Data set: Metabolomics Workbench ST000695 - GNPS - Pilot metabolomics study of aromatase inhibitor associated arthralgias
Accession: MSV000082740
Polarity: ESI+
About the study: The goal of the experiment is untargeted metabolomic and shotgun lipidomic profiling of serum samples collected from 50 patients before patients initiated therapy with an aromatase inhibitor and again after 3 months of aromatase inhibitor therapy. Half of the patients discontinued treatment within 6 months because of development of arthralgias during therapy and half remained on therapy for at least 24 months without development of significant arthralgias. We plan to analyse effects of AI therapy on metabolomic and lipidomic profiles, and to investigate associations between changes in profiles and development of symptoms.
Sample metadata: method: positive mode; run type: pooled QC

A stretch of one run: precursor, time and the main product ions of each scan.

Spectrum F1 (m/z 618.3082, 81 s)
104.1078	4
296.0541	1
319.1941	5
337.2006	1
424.3404	12
439.1837	1
443.1834	2
455.1884	3
473.2023	1
499.2099	3
502.2594	7
506.7389	1
520.3395	1
558.2829	15
616.3425	1
618.3042	100

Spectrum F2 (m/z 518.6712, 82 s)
86.0967	8
104.1093	31
119.0828	9
135.0432	7
184.0730	100
427.2259	18
455.1891	6
455.2102	6
457.2209	6
459.2420	19
459.2547	6
469.2649	38
473.1830	19
483.3233	13
494.3145	7
500.3180	13
501.2428	39
501.4140	49
502.3277	59

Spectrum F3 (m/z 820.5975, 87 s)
133.0854	2
177.1115	1
483.2465	2
542.3184	31
635.3843	11
820.5964	100

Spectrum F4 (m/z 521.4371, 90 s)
104.1077	23
105.1107	6
125.0000	5
184.0733	100
185.0763	25
503.3323	48

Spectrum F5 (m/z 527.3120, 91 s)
59.0626	17
104.1066	4
177.1130	1
184.0700	2
219.1742	2
240.1003	3
313.2696	1
319.1900	2
338.2832	1
386.2784	4
419.1854	2
455.1860	2
468.2787	6
478.2622	1
492.3786	3
497.7766	3
499.2113	1
502.3230	1
502.3444	1
509.2876	3
525.6470	1
527.3136	100

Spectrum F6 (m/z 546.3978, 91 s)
104.1079	4
133.0862	4
184.0732	100
291.2320	7
403.2332	7
528.3413	13
529.3743	37

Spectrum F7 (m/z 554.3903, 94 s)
184.0734	40
496.3395	100
554.3917	11

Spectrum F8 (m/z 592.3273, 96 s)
104.1091	1
119.0864	8
133.0641	2
184.0746	1
195.0333	1
277.2154	3
279.1167	1
279.2320	2
409.2735	2
413.1960	4
413.2101	2
459.2427	1
512.4185	2
533.2671	21
539.4648	1
547.2674	15
556.4518	1
557.4630	12
575.4146	3
592.3305	100

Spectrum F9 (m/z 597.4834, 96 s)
59.0630	20
104.1097	3
184.0732	9
195.0381	6
334.1801	4
419.1946	3
479.2560	9
481.2662	3
496.3482	3
497.3440	6
498.3506	18
517.3310	6
518.3073	4
535.2860	40
553.3075	6
561.3967	4
562.4354	3
562.4722	3
579.4973	8
580.2840	10
595.5992	4
597.4768	100

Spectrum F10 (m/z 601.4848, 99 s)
89.0605	16
133.0859	29
134.0891	7
177.1117	17
178.1157	7
221.1388	5
372.2314	4
415.2530	71
416.2573	100
519.3262	4
584.4437	21

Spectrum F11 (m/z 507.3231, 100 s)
104.1077	11
184.0720	24
313.2737	8
459.2465	38
462.2914	4
478.3295	11
496.3391	100
498.3152	4
507.3249	71

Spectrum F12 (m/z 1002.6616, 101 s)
459.2483	2
496.3393	15
518.3235	7
534.2941	2
754.9867	2
991.6694	33
1002.6572	100

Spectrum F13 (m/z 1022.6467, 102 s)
104.1024	3
496.3394	49
497.3198	2
497.3403	5
502.3699	3
518.3224	10
520.3219	11
534.2977	17
535.3101	4
554.4000	3
763.0031	7
910.5342	3
1013.6684	3
1015.6328	7
1022.6432	100

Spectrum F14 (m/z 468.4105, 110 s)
89.0610	15
133.0862	21
177.1123	12
283.1757	100
451.3627	34

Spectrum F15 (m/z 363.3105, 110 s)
89.0609	32
133.0834	25
195.1081	15
195.1249	100
196.9902	16

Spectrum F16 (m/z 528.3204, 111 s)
104.1081	6
161.0191	1
184.0703	2
313.2755	1
316.9616	1
339.2891	3
387.2900	1
419.2050	1
425.2613	1
425.2837	1
457.2065	3
469.2855	21
475.2094	1
478.3246	3
498.7760	3
504.3330	3
511.2864	1
511.3573	1
526.6725	1
528.3231	100

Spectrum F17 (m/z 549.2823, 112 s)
59.0627	13
86.0975	1
162.9589	1
184.0721	7
185.0768	1
195.0330	2
228.9994	1
325.2706	1
355.2831	1
384.1568	1
435.1669	2
437.1945	5
469.3858	1
490.2294	1
491.2251	2
491.2440	1
493.2186	1
532.2053	2
549.2838	100

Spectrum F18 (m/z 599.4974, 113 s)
59.0624	8
237.0776	5
319.1948	100
337.2093	15
526.2832	4
599.4934	55

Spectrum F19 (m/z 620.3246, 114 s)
104.1076	4
162.9464	1
184.0741	8
236.9769	1
321.2079	2
401.1795	1
426.3591	13
441.2166	1
445.1994	2
457.1999	3
459.2316	1
475.2204	1
501.2272	3
504.2762	8
504.3281	1
522.3571	3
540.4607	1
560.2996	11
560.3808	1
585.4454	1
603.4500	1
620.3197	100

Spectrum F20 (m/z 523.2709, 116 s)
86.0975	4
104.1079	23
105.1107	6
124.9998	5
184.0737	100
185.0765	25
340.2934	5
505.3482	46

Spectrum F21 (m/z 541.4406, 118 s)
104.1089	17
162.9435	16
184.0758	21
219.1733	100
281.2484	67
299.2589	51
317.2773	17
319.1986	18
339.2765	15
457.1966	23
483.3636	55
496.3272	17
496.3506	67
504.3268	16
504.3527	32
505.4159	54
505.4526	16
506.4113	24
506.4339	79
511.7913	23
523.4274	25
524.4319	36

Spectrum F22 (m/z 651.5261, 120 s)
59.0632	12
163.1080	1
184.0788	1
185.0722	1
195.0401	3
219.1822	1
237.0759	1
319.1969	1
371.2148	1
457.3358	2
468.1857	1
511.3467	2
544.3226	1
591.3232	1
591.3433	1
595.2357	3
595.2726	2
615.4239	1
634.3580	2
651.5287	100

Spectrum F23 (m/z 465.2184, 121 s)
119.0855	10
167.0627	4
195.0384	4
197.0748	9
213.0505	4
220.1238	29
223.1481	11
225.0679	7
235.1482	100
237.1637	31
259.0146	10
281.1101	13
299.1182	7
313.1361	10
331.1471	58
448.3471	8
465.2155	26

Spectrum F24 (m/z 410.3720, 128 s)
57.0753	3
59.0630	45
115.0740	6
149.0225	68
167.0293	10
203.1303	4
261.1527	3
279.1550	11
393.2327	20
393.3331	4
410.3735	100

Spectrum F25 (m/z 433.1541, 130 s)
57.0720	2
147.0195	2
147.1165	5
159.0798	2
213.1634	1
215.1426	6
223.0508	10
243.1734	2
244.9965	5
271.2048	8
279.1140	10
321.0289	17
335.1754	17
377.0909	33
433.1537	100

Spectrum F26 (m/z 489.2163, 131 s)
147.0204	12
321.0282	43
377.0909	100
433.1536	99
489.2163	64

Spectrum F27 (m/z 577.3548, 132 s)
119.0854	33
120.0887	11
133.0645	6
263.1271	10
264.1296	8
397.1989	5
398.2028	11
412.1806	6
531.2747	8
532.2756	100

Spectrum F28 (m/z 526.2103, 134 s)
133.0860	5
184.0727	8
223.0510	7
327.1998	16
397.0592	6
453.1200	23
509.1840	100
509.3986	5
526.2086	6

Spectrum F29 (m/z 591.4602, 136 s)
59.0626	18
60.0655	3
119.0852	1
289.1490	2
339.2495	8
355.2724	1
419.3514	1
513.3241	2
531.1613	2
531.3385	2
533.2800	2
538.4287	1
538.4584	1
555.4282	2
556.4481	4
573.4416	2
573.4595	1
574.4493	5
589.4135	2
589.4896	2
591.4586	100

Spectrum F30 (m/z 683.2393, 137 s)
116.9688	6
195.0358	86
324.9055	4
427.0133	19
445.0236	8
623.3465	4
683.2461	100

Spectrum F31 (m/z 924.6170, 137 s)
195.1225	27
377.3255	63
394.3533	100
531.2710	5
924.6164	9

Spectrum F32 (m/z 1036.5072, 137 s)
397.2007	6
506.3585	4
531.2734	100
548.2989	45
1036.5082	31

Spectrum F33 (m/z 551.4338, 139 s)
119.0866	17
120.0888	10
295.1938	90
313.2031	40
413.3277	4
414.1924	4
533.2709	5
534.2861	100
551.4329	88

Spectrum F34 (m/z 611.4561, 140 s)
278.2156	5
279.2329	12
280.2340	11
295.1934	100
296.2304	4
313.2049	40
355.2118	8
355.2294	4
404.3564	12
491.2286	4
551.4332	90
558.4620	18
569.4511	10
576.4720	41
594.4802	44
611.4524	23

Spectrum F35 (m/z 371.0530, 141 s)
59.0624	15
59.0715	5
116.9693	40
156.9817	16
159.0005	8
173.0080	25
185.0081	22
187.0166	4
195.0361	67
252.9501	20
268.2683	37
293.0102	6
313.1688	87
329.0009	12
329.0176	18
330.1961	18
336.2983	12
355.0607	12
371.0510	100

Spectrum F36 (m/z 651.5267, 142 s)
59.0635	11
184.0732	83
185.0755	16
195.0349	3
457.3240	4
591.3568	4
593.4796	5
606.1552	5
651.5266	100

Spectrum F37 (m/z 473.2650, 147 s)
59.0630	16
116.9675	3
134.9773	1
195.0367	17
201.0439	1
217.0215	2
237.0830	3
279.0930	13
279.1869	2
295.1901	3
311.2581	1
313.2133	2
353.2308	1
413.2554	2
437.3466	1
443.2612	1
473.2635	100

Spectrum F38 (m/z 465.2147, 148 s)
119.0873	11
220.1237	36
223.1470	21
225.0684	5
234.1400	6
235.1477	95
236.1136	6
237.1614	19
251.1445	4
281.1117	6
299.1198	7
313.1375	6
331.1471	100
361.1924	10

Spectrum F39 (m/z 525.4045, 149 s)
86.0981	5
104.1082	28
105.1112	8
125.0003	7
184.0734	100
185.0765	37
342.3083	8
507.3632	70
523.6907	6

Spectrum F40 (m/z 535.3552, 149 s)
104.1089	10
184.0729	18
195.0378	3
341.2991	6
487.2787	17
490.3131	3
506.3557	24
508.3203	6
524.3696	70
535.3594	100

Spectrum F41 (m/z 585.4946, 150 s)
89.0608	19
133.0862	35
134.0893	8
177.1123	18
178.1142	6
221.1383	5
283.1742	4
327.2007	5
371.2274	91
372.2308	100
526.3773	6
527.3782	28
550.4563	4
568.4506	33

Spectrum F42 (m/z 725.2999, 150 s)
116.9687	6
195.0354	99
442.2619	20
524.3838	5
530.3758	7
531.3773	23
554.3238	9
725.2892	100

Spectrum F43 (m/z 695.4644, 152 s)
104.1097	16
203.0065	7
262.0829	8
503.2408	8
506.3499	5
524.3729	12
524.7904	9
554.3349	100
562.3100	8
568.0634	4
580.5339	26
605.1879	14
635.4507	16
664.2507	8
695.4665	59

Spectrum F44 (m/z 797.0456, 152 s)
184.0706	5
487.2820	15
506.3556	9
524.3696	71
546.3506	100
797.0341	50

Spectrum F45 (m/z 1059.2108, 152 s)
506.3540	1
524.3683	8
525.3655	1
538.3824	1
546.3494	4
1047.7294	18
1048.7352	11
1059.2194	100

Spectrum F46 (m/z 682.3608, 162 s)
525.1766	2
581.2390	12
637.3030	24
682.3605	100

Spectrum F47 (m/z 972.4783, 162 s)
581.2405	14
637.3026	100
654.3300	28
972.4794	19

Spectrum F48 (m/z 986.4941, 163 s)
581.2422	16
637.3027	100
654.3318	18
682.3609	71
986.4904	29

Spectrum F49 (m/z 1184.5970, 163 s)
397.1996	4
531.2726	100
548.2980	12
637.3022	4
1184.5950	37

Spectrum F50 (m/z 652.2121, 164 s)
581.2469	5
635.2890	100

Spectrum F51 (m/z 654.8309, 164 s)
337.0241	8
393.0867	9
469.1172	5
525.1801	24
581.2415	75
582.2477	15
637.3026	100
638.3098	42

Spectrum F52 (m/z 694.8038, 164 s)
59.0633	18
195.0340	4
525.1793	5
579.5342	100
581.2232	16
581.2468	20
634.4513	7
637.3040	58
656.2867	17
659.2618	8
659.2858	17
665.2838	8
677.4036	11
686.2828	24
694.8040	60

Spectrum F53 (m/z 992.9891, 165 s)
581.2378	14
637.3044	100
654.3307	23
695.3557	88
993.0038	9

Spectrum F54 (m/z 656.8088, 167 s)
527.1844	8
581.2408	8
582.2445	9
583.2476	38
637.3036	26
639.3101	100
640.3128	6
656.8087	6

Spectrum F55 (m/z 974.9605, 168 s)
581.2397	14
637.3028	100
638.3092	17
639.3126	14
640.3181	11
641.3107	4
654.3294	19
659.2854	72
974.9613	79

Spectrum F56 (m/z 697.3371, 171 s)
59.0621	9
525.1786	13
581.2419	42
637.3063	100

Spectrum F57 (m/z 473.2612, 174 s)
59.0622	30
116.9709	7
119.0909	3
134.9797	2
145.0948	2
145.1042	2
195.0327	28
232.9782	1
237.0782	4
279.0940	11
306.1939	5
431.3488	4
473.2630	100

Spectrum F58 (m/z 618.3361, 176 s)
88.0756	20
119.0840	15
195.0365	4
263.1255	8
307.1230	4
337.2284	4
338.2385	9
397.1973	11
411.1751	6
531.2716	90
618.3386	100

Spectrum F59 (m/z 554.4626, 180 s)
207.0313	6
223.0630	27
267.0002	17
281.0506	20
297.0820	7
299.0581	4
355.0694	74
371.1015	100
419.1809	5
420.1869	8
445.1192	4
519.1375	5
537.1497	9
537.4351	6
554.4619	22

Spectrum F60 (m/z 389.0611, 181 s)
116.9683	24
195.0360	100
371.0544	17
389.0658	7
